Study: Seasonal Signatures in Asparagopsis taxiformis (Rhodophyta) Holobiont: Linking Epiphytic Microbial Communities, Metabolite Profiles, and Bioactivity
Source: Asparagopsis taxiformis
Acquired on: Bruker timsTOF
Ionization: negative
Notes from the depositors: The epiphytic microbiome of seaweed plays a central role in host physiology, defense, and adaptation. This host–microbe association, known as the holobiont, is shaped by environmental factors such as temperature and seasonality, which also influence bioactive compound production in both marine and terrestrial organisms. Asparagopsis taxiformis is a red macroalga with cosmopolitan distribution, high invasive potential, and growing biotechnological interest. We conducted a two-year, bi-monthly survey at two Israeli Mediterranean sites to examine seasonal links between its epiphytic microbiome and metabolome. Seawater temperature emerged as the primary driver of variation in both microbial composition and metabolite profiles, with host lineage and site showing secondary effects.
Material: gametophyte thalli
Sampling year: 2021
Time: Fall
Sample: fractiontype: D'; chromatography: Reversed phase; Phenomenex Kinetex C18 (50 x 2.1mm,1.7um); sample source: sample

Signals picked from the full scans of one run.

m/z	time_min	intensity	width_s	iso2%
295.2257	8.99	1.3e4	10	-
337.2362	8.99	1.3e4	9	-
255.9153	8.99	1.3e4	7	-
256.0974	8.99	1.1e4	6	-
256.8459	8.99	7.4e3	12	-
255.6111	9.02	1.3e4	10	-
658.2767	9.02	1.2e4	17	-
313.1919	9.02	7.3e3	10	-
690.2831	9.05	4.6e4	36	7
672.2925	9.08	7.2e3	17	-
303.2330	9.13	8.0e4	7	-
284.2597	9.13	1.6e4	39	-
457.3321	9.13	1.4e4	7	-
331.0564	9.16	1.3e4	9	-
373.2780	9.16	9.7e3	10	-
281.2486	9.19	1.9e6	7	2
611.5433	9.19	2.0e4	9	15
686.3082	9.22	1.4e5	30	-
516.2880	9.22	1.1e4	26	-
688.3146	9.22	7.6e3	30	-
295.2644	9.25	1.4e4	11	-
680.3175	9.25	1.3e4	26	-
640.3027	9.25	7.7e3	24	-
695.3116	9.28	3.4e5	7	9
681.2960	9.28	1.9e5	7	-
700.3238	9.28	7.9e4	25	-
671.2674	9.28	1.0e4	7	-
687.3117	9.34	4.1e4	30	-
680.6194	9.37	1.2e4	41	-
307.2646	9.40	5.4e4	7	-
467.2865	9.40	2.4e4	56	-
443.2419	9.43	3.9e4	47	45
494.3489	9.43	8.6e3	7	-
407.2654	9.46	9.3e4	62	11
269.2488	9.48	5.0e5	9	2
453.2708	9.48	2.8e4	34	13
599.5441	9.48	1.2e4	7	-
479.3742	9.51	3.6e5	7	6
465.3586	9.51	1.1e5	7	-
172.9105	9.51	1.9e4	13	-
305.2489	9.55	7.9e3	7	-
242.1763	9.58	5.8e4	11	-
157.1235	9.58	2.9e4	11	-
658.2773	9.61	4.1e4	13	5
765.4821	9.61	3.9e4	6	-
672.2926	9.61	1.8e4	11	-
323.2594	9.61	6.3e3	18	-
591.4631	9.64	1.5e4	30	10
395.3168	9.67	1.4e4	7	-
605.4785	9.67	7.4e3	38	-
720.2939	9.70	6.7e3	13	-
295.2644	9.73	1.6e5	14	-
716.5969	9.73	1.2e4	59	-
415.3215	9.82	1.2e4	7	-
369.3011	9.82	9.9e3	7	-
527.3954	9.85	1.8e4	6	-
473.2825	9.88	3.6e4	7	-
383.3531	9.88	1.3e4	7	-
658.2774	9.91	8.1e4	11	5
516.2883	9.91	3.2e4	15	4
672.2930	9.91	3.1e4	11	-
640.3029	9.91	2.6e4	15	-
476.2758	9.91	1.5e4	13	-
496.2820	9.91	1.2e4	16	-
556.3009	9.91	9.9e3	16	-
405.0370	9.91	8.8e3	15	-
666.3023	9.91	8.6e3	16	-
680.3172	9.91	7.5e3	16	-
283.2645	9.94	5.9e6	9	2
686.3085	9.94	5.6e5	15	5
700.3242	9.94	1.9e5	15	6
312.2911	9.94	3.6e4	16	-
924.5735	9.94	2.5e4	5	-
676.2788	9.94	2.3e4	11	32
757.6566	9.94	1.4e4	7	19
391.0212	9.94	1.4e4	15	-
332.2971	9.94	9.2e3	15	-
613.5599	9.97	8.3e4	9	12
351.2523	9.97	7.5e3	7	-
477.3585	10.03	3.2e4	7	-
463.3425	10.03	1.6e4	7	-
309.2803	10.09	9.1e4	7	-
397.3322	10.09	9.1e3	11	-
732.5910	10.12	1.5e4	41	40
445.3684	10.12	9.1e3	9	-
696.6146	10.15	2.4e4	48	-
627.5205	10.18	9.0e3	63	-
405.2863	10.21	6.3e3	65	-
720.2942	10.24	1.2e4	9	-
451.2930	10.24	1.1e4	114	-
742.6199	10.24	6.9e3	70	-
613.5045	10.24	6.6e3	69	-
126.9221	10.27	1.4e4	11	-
124.9244	10.27	1.2e4	22	-
335.2958	10.27	9.6e3	9	-
495.3691	10.27	6.2e3	8	-
311.2958	10.34	1.2e5	8	-
963.6255	10.34	1.1e4	17	20
977.6411	10.34	9.3e3	17	20
697.4067	10.34	6.9e3	6	-
459.3267	10.37	1.4e4	11	-
389.3093	10.40	1.4e5	84	-
375.2937	10.40	9.5e4	68	7
367.3583	10.40	1.6e4	15	-
686.3087	10.46	2.5e5	13	6
700.3243	10.46	8.1e4	13	6
449.2943	10.46	4.9e4	106	-
323.2960	10.46	1.8e4	9	-
676.2782	10.46	1.5e4	13	30
391.0211	10.46	6.5e3	13	-
297.2803	10.50	8.8e4	8	-
329.2884	10.53	9.3e4	64	6
391.3110	10.53	8.0e3	82	-
479.3741	10.59	3.5e4	8	-
465.3584	10.59	2.7e4	9	-
668.3181	10.59	2.4e4	9	-
682.3332	10.59	8.6e3	11	-
417.3398	10.62	7.3e3	44	-
720.2942	10.65	9.9e3	11	-
519.3906	10.68	3.1e5	85	13
823.5568	10.68	3.0e4	15	16
837.5730	10.68	2.1e4	17	17
813.5279	10.68	1.4e4	13	38
112.9857	10.72	2.8e4	52	-
409.3110	10.72	2.7e4	8	-
450.2962	10.72	1.8e4	105	-
736.2883	10.72	9.4e3	17	-
459.3264	10.72	7.1e3	9	-
747.5266	10.72	6.7e3	15	-
344.2807	10.72	6.6e3	17	-
326.2703	10.75	3.2e4	9	-
311.2957	10.75	2.1e4	15	-
690.5799	10.75	1.2e4	73	-
663.4877	10.75	1.0e4	85	-
461.3633	10.75	9.4e3	8	-
282.2803	10.75	7.6e3	13	-
162.9824	10.78	2.0e4	8	-
476.3864	10.78	6.8e3	60	-
547.4213	10.81	7.5e3	80	-
336.3271	10.87	1.5e5	8	-
617.4820	10.87	1.1e5	80	-
107.9938	10.87	3.1e4	8	-
396.3481	10.87	1.5e4	8	-
500.3148	10.87	1.2e4	8	-
717.4362	10.87	1.1e4	13	-
501.4116	10.87	8.3e3	54	-
620.4839	10.87	7.6e3	80	-
172.9579	10.87	6.8e3	26	-
232.9250	10.87	6.2e3	9	-
785.6691	10.90	2.6e4	60	26
462.3588	10.94	8.4e4	9	-
654.3019	10.94	5.8e4	9	6
484.3053	10.94	3.9e4	8	-
641.5726	10.94	3.5e4	37	19
731.4501	10.94	7.6e3	9	-
320.9984	10.94	7.2e3	11	-
704.2986	10.97	9.3e5	16	5
718.3143	10.97	9.0e5	15	5
312.2912	10.97	2.7e5	16	3
694.2700	10.97	2.2e5	13	33
533.4062	10.97	1.3e5	60	13
533.3519	10.97	5.8e4	44	17
423.0272	10.97	4.0e4	16	-
239.0778	10.97	3.5e4	75	12
593.3738	10.97	2.0e4	54	21
598.2750	10.97	1.5e4	15	-
831.6744	10.97	9.4e3	74	32
481.3318	10.97	7.6e3	9	-
569.3287	10.97	7.4e3	21	55
597.3677	10.97	7.2e3	44	28
473.3850	11.00	2.2e5	66	11
509.3616	11.00	1.9e5	27	44
687.5781	11.00	1.7e5	67	23
677.5492	11.00	1.0e5	26	48
701.5936	11.00	9.0e4	47	23
653.4584	11.00	3.8e4	23	49
587.3391	11.00	3.7e4	31	52
579.3573	11.00	3.2e4	74	20
619.4832	11.00	2.3e4	78	-
551.3624	11.00	2.1e4	46	20
409.0117	11.00	2.0e4	16	-
453.2708	11.00	1.7e4	60	13
365.1642	11.00	1.6e4	71	17
801.5720	11.00	1.1e4	34	17
611.3293	11.00	9.1e3	54	27
821.6450	11.00	9.0e3	27	59
705.5800	11.00	8.4e3	26	39
815.5879	11.00	7.4e3	34	17
773.5414	11.03	7.3e4	12	13
787.5571	11.03	5.0e4	12	15
763.5128	11.03	2.4e4	12	40
658.2887	11.03	1.1e4	14	-
727.5364	11.03	8.4e3	12	-
264.8195	11.03	8.1e3	9	-
411.3848	11.03	8.1e3	9	-
262.8216	11.03	8.0e3	9	-
116.9285	11.06	8.5e4	54	-
493.3895	11.06	4.5e4	7	-
479.3743	11.06	3.1e4	7	-
648.3113	11.06	2.4e4	10	-
668.3181	11.06	1.8e4	10	-
662.3270	11.06	1.2e4	10	-
117.9287	11.09	1.1e4	50	-
172.8429	11.09	1.0e4	15	-
306.1996	11.09	1.0e4	83	-
715.6093	11.09	8.8e3	67	-
425.3634	11.09	6.6e3	17	-
311.2956	11.12	2.8e5	6	-
293.1762	11.12	6.3e3	178	-
216.8329	11.14	7.2e4	10	44
262.8385	11.14	4.3e4	8	-
214.8350	11.14	3.5e4	11	-
260.8406	11.14	2.2e4	9	-
264.8365	11.14	1.9e4	8	-
276.8542	11.14	1.7e4	6	-
665.1876	11.14	1.5e4	8	55
663.1896	11.14	7.9e3	8	-
274.8563	11.14	7.8e3	6	-
278.8520	11.14	7.6e3	7	-
100.9336	11.14	7.1e3	100	-
564.3441	11.14	6.4e3	6	-
679.2039	11.14	6.2e3	8	-
337.3113	11.19	3.8e4	7	-
434.3085	11.19	3.2e4	7	-
545.2670	11.19	8.9e3	6	-
543.2690	11.19	8.8e3	6	-
483.3255	11.28	7.5e4	11	32
473.2958	11.28	6.1e4	6	67
481.3324	11.28	4.1e4	6	-
497.3403	11.28	2.2e4	8	33
437.3193	11.28	7.1e3	8	-
477.2909	11.28	7.1e3	6	-
483.3476	11.30	9.2e4	8	7
460.3434	11.30	5.1e4	7	6
185.0611	11.30	2.8e4	8	-
519.3246	11.30	1.5e4	8	34
282.2806	11.36	4.8e4	11	-
672.2734	11.36	1.1e4	11	-
686.3086	11.39	2.9e5	10	6
700.3242	11.39	8.5e4	11	7
676.2791	11.39	2.1e4	11	38
516.2883	11.39	9.4e3	11	-
640.3028	11.39	6.4e3	7	-
483.3246	11.49	5.8e4	8	34
473.2958	11.49	1.1e4	8	-
475.2930	11.49	6.5e3	8	-
497.3402	11.51	7.5e4	8	35
437.3195	11.51	9.3e3	8	37
461.3634	11.51	6.4e3	8	-
236.9162	11.65	3.4e4	16	-
238.9122	11.67	2.1e4	16	-
318.8850	11.67	8.1e3	9	47
122.9695	11.69	1.4e4	9	-
276.8749	11.71	1.1e4	14	22
134.8947	11.72	2.0e4	16	-
178.9452	11.72	7.3e3	12	-
136.8918	11.74	6.9e3	19	-
506.8327	12.09	9.7e3	27	-
194.9060	12.11	2.6e4	61	-
206.9501	12.11	1.4e4	42	-
188.9395	12.13	3.0e4	46	-
294.9042	12.16	2.2e4	35	-
440.8607	12.16	1.5e4	28	-
347.8868	12.16	9.4e3	23	-
367.8831	12.20	9.7e3	22	-
612.7975	12.20	9.5e3	25	-
400.8684	12.22	3.7e4	28	-
334.8966	12.23	2.9e4	35	-
228.9320	12.23	2.3e4	40	-
312.9145	12.23	1.2e4	36	-
144.9755	12.25	1.6e4	36	-
100.9857	12.25	1.2e4	40	-
206.9501	13.68	9.7e3	46	-
122.9676	13.70	8.5e3	46	-
239.0777	13.72	3.4e4	8	8
261.0598	13.72	7.6e3	10	-
293.1761	13.76	5.8e4	7	-
236.1054	13.76	1.8e4	6	-
221.1546	13.76	1.1e4	6	-
220.1467	13.76	6.8e3	6	-
228.9321	13.80	1.5e4	43	-
334.8966	13.80	1.3e4	35	-
294.9041	13.80	1.1e4	38	-
188.9395	13.84	2.6e4	44	-
400.8682	13.85	1.0e4	34	-
277.1846	13.92	7.6e3	7	-
235.1215	13.94	1.2e4	5	-
221.1548	13.94	8.7e3	7	-
365.1643	14.29	9.1e3	30	17
408.2676	14.39	7.8e3	34	-
305.1977	14.42	1.9e4	35	-
407.2654	14.48	2.6e4	39	-
473.3852	14.48	1.0e4	31	13
389.3093	14.48	1.0e4	35	-
325.3116	14.48	7.2e3	15	-
329.2883	14.49	1.9e4	37	7
443.2421	14.49	1.0e4	28	48
509.3617	14.53	7.1e3	28	48
205.1599	14.65	3.8e4	8	-
227.2018	14.76	2.3e4	5	-
